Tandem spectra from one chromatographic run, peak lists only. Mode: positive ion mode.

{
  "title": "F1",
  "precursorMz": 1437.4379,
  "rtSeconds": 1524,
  "peaks": [[696.5143,13],[743.7563,13],[823.1608,11],[918.6740,24],[963.8282,17],[970.8008,12],[990.0656,13],[997.8458,11],[1048.3156,13],[1102.9805,25],[1156.9197,13],[1180.7683,27],[1181.7642,11],[1229.6663,23],[1316.6240,45],[1321.1937,30],[1344.0277,18],[1347.2543,21],[1350.0464,20],[1356.2074,21],[1374.2930,41],[1377.2489,60],[1378.6587,57],[1379.3777,51],[1380.9327,22],[1386.0938,13],[1387.2908,21],[1392.0679,31],[1394.2330,27],[1400.8644,13],[1401.6393,28],[1406.0503,42],[1415.6179,12],[1418.6344,100],[1419.2675,93],[1420.0078,60]]
}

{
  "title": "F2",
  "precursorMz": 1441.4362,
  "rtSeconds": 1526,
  "peaks": [[355.9977,27],[370.9421,35],[446.0739,15],[777.2636,36],[963.7604,15],[1003.6752,15],[1007.6978,24],[1033.9220,26],[1057.2775,19],[1072.7545,71],[1115.9304,26],[1118.6144,62],[1121.9938,22],[1171.8767,29],[1191.1136,28],[1196.9843,46],[1213.8628,33],[1253.3679,18],[1265.8096,18],[1295.6486,34],[1302.7156,29],[1315.7958,35],[1323.8635,35],[1327.2285,83],[1355.8226,18],[1379.7155,23],[1380.8625,37],[1383.3680,100],[1385.7919,30],[1387.0558,33],[1390.3765,17],[1391.3058,41],[1398.2137,49],[1404.8931,36],[1422.3555,20],[1423.5336,87]]
}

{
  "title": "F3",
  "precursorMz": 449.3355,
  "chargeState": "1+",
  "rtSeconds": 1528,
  "peaks": [[118.0412,20],[136.9660,19],[149.0237,100],[150.0262,57],[151.0285,32],[154.0538,18],[165.1915,17],[178.9921,18],[185.8012,17],[191.0059,19],[198.8819,17],[207.9686,18],[231.9827,29],[232.9832,30],[250.9927,26],[289.0463,69],[307.0554,53],[311.3112,19]]
}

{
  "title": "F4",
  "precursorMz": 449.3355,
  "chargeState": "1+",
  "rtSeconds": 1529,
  "peaks": [[87.1202,3],[141.1333,88],[149.0609,8],[150.1023,7],[171.1582,3],[255.2460,3],[277.1259,5],[289.1775,38],[290.1791,100],[291.1399,77],[292.1336,4],[293.0953,8],[295.0257,3],[301.3422,5],[305.3822,3],[307.1340,13],[308.1902,24],[309.2331,37],[318.2426,3],[337.1479,3],[349.2699,5],[360.2688,3],[363.9904,5],[365.2736,3],[388.2410,2],[389.4614,12],[390.9227,10],[392.0268,6],[393.1424,20],[394.2261,8],[412.6924,3],[419.3588,2],[421.2677,4],[431.1406,31],[432.1408,10],[433.0450,7]]
}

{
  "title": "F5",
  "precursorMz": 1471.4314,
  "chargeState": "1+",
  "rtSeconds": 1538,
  "peaks": [[978.2921,2],[1125.2979,2],[1126.3394,3],[1127.2032,3],[1199.1910,4],[1200.2612,10],[1201.3273,9],[1420.9861,9],[1421.6892,17],[1422.3456,78],[1423.2543,100]]
}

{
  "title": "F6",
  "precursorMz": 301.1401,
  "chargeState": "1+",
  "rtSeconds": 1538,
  "peaks": [[149.0471,7],[160.0807,7],[171.0489,22],[184.9985,9],[188.9044,15],[227.2262,9],[235.0225,9],[238.9375,5],[240.2922,17],[244.1701,24],[245.2033,100],[272.7519,19],[283.1752,35]]
}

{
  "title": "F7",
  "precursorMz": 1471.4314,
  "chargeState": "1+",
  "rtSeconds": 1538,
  "peaks": [[183.0266,4],[195.2182,4],[202.8246,3],[207.0690,8],[223.0640,12],[237.0792,100],[238.0798,12],[253.9067,4],[361.3860,4],[385.0516,4],[451.7040,4],[511.9259,4],[624.8109,4],[657.4281,5],[780.4097,5],[852.8316,4],[962.2064,4]]
}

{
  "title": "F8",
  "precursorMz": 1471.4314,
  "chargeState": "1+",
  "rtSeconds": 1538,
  "peaks": [[829.1331,2],[830.2996,2],[903.1611,3],[977.2668,3],[978.2548,3],[1125.2618,5],[1126.3113,5],[1198.5289,2],[1199.3784,10],[1200.2778,11],[1419.4973,4],[1420.8324,45],[1421.5583,82],[1422.3224,100]]
}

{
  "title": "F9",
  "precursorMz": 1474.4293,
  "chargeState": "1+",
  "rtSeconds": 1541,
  "peaks": [[1128.4213,3],[1201.3236,6],[1202.2645,8],[1203.2360,10],[1422.5142,6],[1423.7108,41],[1424.4912,100],[1425.3191,80]]
}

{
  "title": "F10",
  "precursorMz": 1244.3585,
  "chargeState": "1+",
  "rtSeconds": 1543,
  "peaks": [[518.6740,7],[623.3820,5],[782.7916,4],[823.7390,4],[871.6113,4],[895.7929,2],[897.7133,9],[1078.0297,8],[1103.8807,10],[1105.4242,8],[1112.8890,8],[1125.5731,5],[1129.5186,3],[1167.0488,5],[1184.5756,3],[1185.9053,6],[1186.8925,7],[1187.5659,4],[1191.0642,6],[1196.9829,8],[1199.4293,2],[1205.2592,8],[1207.4781,6],[1208.4558,10],[1209.8446,9],[1214.9390,7],[1216.1283,4],[1224.8070,14],[1225.9305,19],[1227.0122,100],[1227.9238,48],[1228.5618,8]]
}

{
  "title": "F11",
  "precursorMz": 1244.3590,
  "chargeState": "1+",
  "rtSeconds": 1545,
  "peaks": [[298.0957,3],[634.4061,5],[642.4875,3],[740.5248,9],[749.8495,3],[810.5052,6],[842.6635,2],[886.7919,7],[895.7226,6],[923.8577,7],[1038.8406,3],[1056.7864,4],[1103.7244,4],[1104.8496,3],[1111.8574,7],[1113.1023,2],[1171.6001,5],[1181.4346,2],[1183.8728,6],[1184.8270,6],[1185.6823,11],[1189.7682,4],[1198.7609,5],[1200.6548,4],[1204.8696,3],[1206.3596,4],[1207.8494,8],[1208.7579,8],[1212.2389,2],[1213.9031,12],[1223.7045,2],[1224.7563,9],[1225.9393,100],[1226.8536,64],[1234.4459,8]]
}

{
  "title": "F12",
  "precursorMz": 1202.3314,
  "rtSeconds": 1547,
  "peaks": [[249.0001,4],[251.0186,4],[264.9442,5],[266.8803,8],[268.8345,2],[281.0044,44],[284.9257,2],[295.0659,4],[299.0652,5],[324.9422,10],[326.9283,5],[341.0081,35],[354.9955,70],[358.9771,5],[369.1045,3],[414.9463,8],[428.9870,100],[502.9907,54],[576.9839,3],[651.1771,3],[947.3902,3],[1142.2146,2],[1143.9366,2],[1150.8873,2],[1167.0586,2],[1183.8292,31],[1184.9946,23]]
}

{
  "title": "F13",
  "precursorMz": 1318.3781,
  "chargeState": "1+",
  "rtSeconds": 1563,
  "peaks": [[309.3163,33],[612.7209,33],[679.3876,24],[709.6143,18],[715.5482,30],[794.8851,35],[817.7507,19],[855.7944,29],[872.7933,19],[898.0587,29],[998.9203,48],[1004.2249,16],[1015.1373,85],[1021.6479,22],[1028.9403,23],[1076.8187,25],[1181.6437,17],[1202.5591,22],[1242.2131,39],[1257.1184,38],[1258.9397,28],[1260.2194,67],[1262.0081,31],[1262.9996,59],[1267.3706,62],[1272.5869,40],[1274.8733,74],[1281.5240,17],[1282.9535,100],[1284.2705,18],[1289.6497,65],[1300.6439,76],[1301.2596,90],[1302.2854,68],[1302.8984,23],[1303.8632,37]]
}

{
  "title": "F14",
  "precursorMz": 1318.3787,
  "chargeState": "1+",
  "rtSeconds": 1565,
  "peaks": [[589.7701,4],[630.8339,5],[685.6580,2],[693.7907,7],[829.9218,3],[877.9374,9],[897.1697,3],[947.9685,3],[1004.4435,7],[1015.8513,4],[1034.2314,5],[1116.8666,7],[1126.1791,3],[1133.3052,4],[1144.1129,3],[1154.7954,4],[1179.9875,4],[1186.3204,16],[1216.6143,3],[1228.8032,12],[1236.8000,4],[1257.8743,5],[1259.2096,6],[1259.8519,9],[1261.1241,13],[1261.7556,4],[1264.0372,3],[1273.0669,7],[1275.1866,16],[1281.9276,17],[1290.6652,12],[1299.1355,4],[1300.1140,100],[1301.1104,49],[1305.0482,5],[1310.0958,20]]
}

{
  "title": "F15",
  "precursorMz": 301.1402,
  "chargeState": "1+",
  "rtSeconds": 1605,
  "peaks": [[125.1002,3],[135.0371,6],[138.1663,12],[142.9234,6],[147.1447,16],[155.1275,4],[170.9339,30],[173.1880,5],[175.1620,5],[199.1110,9],[200.1819,7],[214.9414,3],[217.2177,7],[219.2169,9],[227.1959,12],[231.1731,7],[240.0871,15],[241.1332,13],[245.1608,65],[250.1920,4],[259.1500,14],[265.1036,4],[282.2050,21],[283.2232,100],[284.1440,8]]
}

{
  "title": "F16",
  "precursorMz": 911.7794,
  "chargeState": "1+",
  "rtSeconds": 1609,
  "peaks": [[910.1995,100]]
}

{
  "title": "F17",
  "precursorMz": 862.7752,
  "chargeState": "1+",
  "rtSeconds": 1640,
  "peaks": [[561.4780,11],[562.4831,42],[563.4964,63],[564.5002,68],[565.4761,58],[574.5103,6],[575.4711,15],[576.4749,33],[577.4812,31],[578.5908,5],[579.5477,6],[587.4711,12],[588.4758,40],[589.5049,39],[590.5681,13],[591.5124,11],[601.5859,15],[602.5205,45],[603.5113,54],[604.6642,4],[605.6136,7],[826.7046,3],[827.8308,14],[844.7543,18],[845.7545,100]]
}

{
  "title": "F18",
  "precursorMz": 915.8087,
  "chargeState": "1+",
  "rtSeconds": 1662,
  "peaks": [[287.2735,3],[339.2617,3],[589.5182,8],[590.4875,12],[591.5187,14],[592.5013,41],[593.4975,46],[594.5888,22],[599.4434,4],[600.5735,6],[601.5190,27],[602.4817,22],[603.4998,6],[604.5450,6],[605.5974,3],[613.5244,3],[614.6136,4],[615.5450,46],[616.4963,36],[617.5342,31],[618.5193,25],[619.5830,4],[620.6152,2],[626.6630,5],[627.5036,15],[628.5585,11],[629.5554,8],[630.6233,8],[632.5972,5],[633.6019,3],[641.5778,3],[879.7647,6],[880.8302,9],[896.9019,8],[897.7706,67],[898.7643,100]]
}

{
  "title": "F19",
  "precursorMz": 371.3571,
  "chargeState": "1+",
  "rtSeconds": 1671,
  "peaks": [[135.1418,36],[136.1169,24],[147.1270,34],[148.1312,26],[149.1672,29],[150.1792,19],[161.1816,39],[162.1431,32],[175.1775,28],[176.1854,28],[189.1776,29],[190.1547,31],[202.2257,19],[203.2140,28],[204.1823,39],[206.1985,19],[215.2017,29],[216.1849,44],[218.1941,19],[220.2444,26],[230.2086,36],[233.2469,21],[234.2296,37],[243.2050,53],[244.2158,100],[246.2563,20],[248.2738,26],[257.2128,29],[258.2383,67],[259.2344,31],[260.2357,67],[274.2610,54],[286.2556,22],[287.2740,21],[288.2713,61],[314.2938,27]]
}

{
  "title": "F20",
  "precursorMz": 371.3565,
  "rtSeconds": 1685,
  "peaks": [[135.1432,31],[136.1727,21],[148.1445,20],[149.1762,25],[150.1746,18],[161.1598,35],[162.1964,34],[175.2102,27],[176.2110,26],[189.1649,26],[190.2342,30],[203.2180,29],[204.2312,39],[205.2218,18],[215.2021,31],[216.2128,42],[218.1915,18],[219.2198,18],[220.2518,24],[229.2154,23],[230.2457,35],[233.2478,18],[234.2728,34],[243.2650,50],[244.2480,100],[246.2502,19],[248.2646,26],[257.2733,25],[258.2734,61],[259.2636,34],[260.2657,66],[273.3095,19],[274.2785,50],[286.2745,22],[288.2831,60],[314.3533,28]]
}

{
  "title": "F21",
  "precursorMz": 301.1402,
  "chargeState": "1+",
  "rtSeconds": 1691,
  "peaks": [[91.0146,1],[109.1506,2],[121.1250,3],[132.9691,2],[135.0633,2],[139.1082,1],[145.1790,2],[161.1364,4],[162.9188,3],[171.1305,3],[175.1987,5],[177.1206,7],[179.1183,3],[189.0934,4],[190.0182,1],[194.0860,2],[203.1282,13],[204.2272,1],[205.1955,3],[213.0481,6],[216.2673,3],[217.2563,8],[219.2096,2],[230.1335,2],[240.1873,10],[243.2843,2],[245.0681,8],[254.2043,5],[257.1198,2],[258.0242,4],[259.2086,4],[273.0432,5],[282.2082,2],[283.1702,8],[284.0749,2],[301.1432,100]]
}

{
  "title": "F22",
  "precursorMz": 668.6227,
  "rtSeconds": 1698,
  "peaks": [[311.3123,5],[369.2737,46],[370.3120,100],[371.3391,94],[556.3484,2],[650.6428,3],[651.5737,19]]
}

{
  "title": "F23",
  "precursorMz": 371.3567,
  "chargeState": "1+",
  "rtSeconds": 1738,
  "peaks": [[243.2872,49],[244.2812,100],[245.2557,18],[246.2946,19],[247.3086,14],[248.3119,26],[257.3233,28],[258.3210,68],[259.3187,37],[260.2837,80],[261.3026,12],[262.3041,16],[272.2992,17],[273.3066,20],[274.2940,60],[286.3040,20],[287.3020,18],[288.2798,64],[300.3164,16],[314.3218,29]]
}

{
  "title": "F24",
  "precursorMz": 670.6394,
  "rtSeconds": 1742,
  "peaks": [[204.1803,8],[243.2500,7],[264.2932,8],[283.2580,25],[284.1700,21],[286.3026,6],[303.2545,31],[312.1526,12],[313.3548,8],[342.1515,7],[369.4362,43],[370.3399,64],[371.3449,58],[372.1066,7],[397.3323,7],[410.2115,8],[443.2704,12],[453.6832,6],[483.3318,13],[504.1964,11],[555.4011,18],[558.4419,14],[569.4407,7],[583.3439,6],[594.4740,10],[597.5227,6],[609.1833,6],[610.3642,8],[612.5130,23],[613.4332,7],[625.4619,26],[637.1180,9],[640.4202,9],[648.0213,7],[652.5096,94],[653.5546,100]]
}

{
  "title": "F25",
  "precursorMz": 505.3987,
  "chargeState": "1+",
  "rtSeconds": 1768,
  "peaks": [[197.1978,17],[252.9872,22],[265.2561,12],[269.0463,7],[273.0702,7],[278.0959,8],[290.1910,9],[307.2633,8],[323.0767,7],[329.1733,13],[349.3549,8],[350.9113,7],[359.4170,9],[371.0009,8],[378.2289,7],[386.6749,9],[387.3025,11],[389.1051,15],[392.9884,9],[403.9181,10],[420.0258,9],[421.0416,10],[429.2619,11],[430.9982,13],[431.8612,7],[445.2076,30],[446.0798,28],[447.1209,56],[447.9555,14],[461.1978,16],[463.3060,7],[469.2845,8],[475.1841,8],[487.3511,91],[488.3614,30],[496.8283,100]]
}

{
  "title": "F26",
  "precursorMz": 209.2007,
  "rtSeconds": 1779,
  "peaks": [[100.1149,5],[139.1204,22],[149.0117,100],[167.0573,54],[182.2323,22],[190.9638,85]]
}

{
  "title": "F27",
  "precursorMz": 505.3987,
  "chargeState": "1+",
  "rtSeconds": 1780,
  "peaks": [[137.0933,6],[139.0997,8],[152.0748,8],[252.8405,17],[329.2434,11],[345.3946,10],[362.2327,13],[385.2385,8],[387.2189,11],[393.4464,10],[403.1785,7],[411.4537,8],[416.3009,11],[417.1860,9],[420.0763,22],[420.8839,23],[422.7425,11],[429.1428,18],[432.2185,8],[437.2257,11],[444.3129,9],[445.2431,47],[446.2647,11],[447.1729,85],[448.1244,19],[449.1541,11],[460.1178,9],[464.7722,7],[469.1474,25],[470.1677,12],[486.7451,22],[487.5363,100],[488.4085,30],[494.2462,17],[496.0061,10],[496.9602,99]]
}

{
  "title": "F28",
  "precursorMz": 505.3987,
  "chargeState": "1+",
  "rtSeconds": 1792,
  "peaks": [[174.1111,8],[252.9381,14],[270.9851,5],[291.3530,5],[313.0888,6],[329.2393,22],[355.3640,9],[361.9933,5],[369.3493,6],[386.8397,7],[387.8550,7],[388.9488,17],[393.3942,9],[403.1854,5],[404.1670,5],[417.3314,9],[420.4924,21],[429.2771,6],[435.3341,6],[445.1845,38],[446.2130,15],[447.2070,29],[448.0421,7],[461.3643,8],[463.3166,11],[463.9466,12],[469.1237,9],[470.3441,8],[474.7443,5],[486.5436,13],[487.3836,39],[488.2589,15],[488.9712,9],[494.5069,11],[497.0780,100],[499.3355,6]]
}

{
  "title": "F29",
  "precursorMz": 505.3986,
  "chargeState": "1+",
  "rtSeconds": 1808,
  "peaks": [[174.1396,7],[175.0818,6],[189.0980,7],[248.1938,6],[252.9742,14],[317.2039,5],[329.1676,12],[338.2226,7],[343.1796,5],[345.2149,7],[349.1750,5],[362.7628,9],[369.6871,11],[388.9724,12],[390.1083,8],[417.2629,10],[419.2991,8],[420.9077,16],[422.6971,12],[423.5117,6],[429.0802,13],[442.0973,5],[445.1219,42],[445.9824,9],[447.1107,41],[448.0804,9],[461.2666,11],[469.1818,17],[470.1620,11],[477.8788,6],[485.0964,11],[486.6849,27],[487.4929,60],[488.4911,19],[496.8251,100],[497.4783,33]]
}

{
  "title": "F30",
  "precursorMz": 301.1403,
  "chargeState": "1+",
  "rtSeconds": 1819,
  "peaks": [[171.0972,2],[182.1514,1],[188.9987,2],[190.1987,1],[198.9643,1],[229.0237,1],[231.0753,1],[240.2040,2],[242.9258,2],[245.0568,14],[257.1128,2],[259.1093,2],[265.2658,1],[283.2560,2],[301.1437,100]]
}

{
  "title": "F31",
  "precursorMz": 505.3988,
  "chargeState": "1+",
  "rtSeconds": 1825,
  "peaks": [[175.0376,8],[221.1053,9],[253.1630,18],[267.2506,10],[281.2131,8],[297.3148,8],[315.1458,8],[329.3936,15],[331.1703,8],[363.3827,8],[375.1726,14],[377.2049,11],[379.1111,11],[385.2660,9],[386.9177,19],[388.1733,17],[390.4208,9],[419.9604,34],[422.7571,9],[429.3269,10],[444.4368,13],[445.3731,35],[446.1931,16],[447.1868,58],[447.9888,9],[460.8721,10],[463.1543,19],[464.1422,8],[464.9448,8],[469.3121,21],[475.0244,9],[486.2532,11],[487.3796,100],[488.4031,35],[496.7493,96],[497.3896,48]]
}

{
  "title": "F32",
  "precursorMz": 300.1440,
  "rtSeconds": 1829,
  "peaks": [[107.9964,12],[215.1151,17],[240.0641,100],[243.1953,17],[245.1747,23],[258.3220,14],[264.2868,32],[266.0971,19],[282.2198,69]]
}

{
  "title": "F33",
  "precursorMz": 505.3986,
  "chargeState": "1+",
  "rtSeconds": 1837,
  "peaks": [[145.0967,5],[231.0867,6],[250.1191,4],[253.1136,12],[267.1534,6],[285.1909,6],[329.3644,9],[344.1548,5],[349.2133,4],[357.2499,9],[364.0232,4],[386.8785,13],[388.1092,7],[389.1062,9],[393.3730,5],[405.2175,5],[417.3076,4],[418.3801,4],[419.9447,10],[421.0406,12],[423.2785,5],[423.9515,5],[429.2059,8],[444.4084,7],[445.3059,21],[446.1339,12],[447.1987,25],[448.0468,9],[460.2815,8],[461.2194,6],[463.2248,5],[469.4233,11],[470.1616,7],[487.3400,59],[488.3139,14],[497.0313,100]]
}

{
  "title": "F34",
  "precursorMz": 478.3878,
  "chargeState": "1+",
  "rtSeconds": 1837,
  "peaks": [[95.9413,5],[122.9958,5],[123.8758,5],[128.9534,7],[167.9935,100],[178.2243,5],[221.9155,5],[260.2762,5],[278.2127,5],[279.0627,5],[438.9941,6],[457.8540,5],[460.2326,19]]
}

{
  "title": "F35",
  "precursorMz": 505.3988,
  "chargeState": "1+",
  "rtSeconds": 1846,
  "peaks": [[165.0858,6],[175.1148,5],[227.0508,5],[245.1967,5],[253.0335,18],[269.0735,4],[294.3433,5],[321.0457,4],[335.4176,5],[343.2800,4],[344.2538,5],[363.4199,7],[367.7266,7],[369.0143,6],[370.9221,5],[387.7638,10],[388.9188,14],[411.1905,5],[419.8448,16],[420.9294,5],[423.0591,10],[425.4435,4],[431.4218,6],[433.2665,4],[445.1556,32],[446.0241,18],[447.0331,25],[447.9683,7],[448.9886,5],[455.3563,4],[463.8590,9],[470.2986,6],[486.2498,5],[487.4349,76],[488.2692,21],[497.0071,100]]
}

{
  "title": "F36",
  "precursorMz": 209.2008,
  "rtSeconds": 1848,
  "peaks": [[139.1261,18],[149.0141,100],[166.9822,53],[182.1461,25],[191.0009,79]]
}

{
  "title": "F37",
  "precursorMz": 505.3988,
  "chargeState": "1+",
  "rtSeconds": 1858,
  "peaks": [[174.1750,8],[237.2235,6],[251.1060,6],[253.0719,24],[269.0617,7],[329.3729,7],[362.2268,11],[367.0961,6],[368.9748,7],[379.2032,6],[381.2938,6],[387.0404,10],[393.1302,12],[400.3535,7],[403.1993,6],[406.1414,6],[417.4599,8],[419.9068,18],[421.0377,10],[423.1625,6],[429.1460,8],[431.1476,8],[445.3250,28],[446.1826,19],[447.1164,51],[448.0701,11],[451.3505,6],[463.2429,6],[469.2527,12],[475.0466,9],[477.1721,9],[486.3398,16],[487.3046,83],[488.2141,39],[496.8986,100],[497.5735,26]]
}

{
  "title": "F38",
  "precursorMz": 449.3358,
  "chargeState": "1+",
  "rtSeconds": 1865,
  "peaks": [[85.1069,46],[86.0577,30],[99.0601,34],[141.1325,81],[142.1235,82],[143.1478,16],[149.0392,12],[150.1251,9],[151.1220,5],[289.2150,37],[290.2425,80],[291.1660,85],[291.9436,9],[292.9796,14],[293.9904,4],[301.1028,5],[307.3219,11],[308.3033,19],[309.2507,39],[313.3809,5],[337.2975,7],[349.0159,6],[350.2265,6],[364.0062,17],[373.1682,8],[380.9897,5],[389.2000,14],[390.3312,8],[391.0954,21],[393.1085,24],[405.2649,10],[413.0786,15],[431.2946,46],[432.2425,8],[440.3497,8],[449.3326,100]]
}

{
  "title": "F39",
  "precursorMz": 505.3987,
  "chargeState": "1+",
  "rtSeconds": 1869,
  "peaks": [[249.1378,10],[253.1488,37],[259.1377,7],[269.0057,7],[281.0075,17],[295.1441,7],[309.1994,8],[311.2196,9],[329.3128,10],[343.2297,9],[348.1954,9],[364.8949,13],[378.1945,8],[385.6598,13],[386.9367,15],[387.6751,13],[389.0971,21],[392.9353,8],[405.1582,11],[417.1557,11],[419.9091,22],[420.7229,17],[437.1454,8],[444.6566,21],[445.3587,37],[447.3068,46],[448.1410,11],[461.9190,8],[463.0081,20],[469.1951,13],[470.2781,7],[487.2904,90],[488.2957,29],[488.9772,11],[496.1464,8],[496.9567,100]]
}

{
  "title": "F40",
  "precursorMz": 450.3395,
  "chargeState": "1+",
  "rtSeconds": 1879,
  "peaks": [[91.1056,43],[194.2420,39],[289.0511,78],[290.0486,100],[308.0556,53],[420.7708,45]]
}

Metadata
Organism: Homo sapiens
Study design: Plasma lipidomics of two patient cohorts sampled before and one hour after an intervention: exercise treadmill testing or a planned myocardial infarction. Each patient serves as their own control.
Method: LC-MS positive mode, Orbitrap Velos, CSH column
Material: plasma
Extract: modified Folch chloroform/methanol
Data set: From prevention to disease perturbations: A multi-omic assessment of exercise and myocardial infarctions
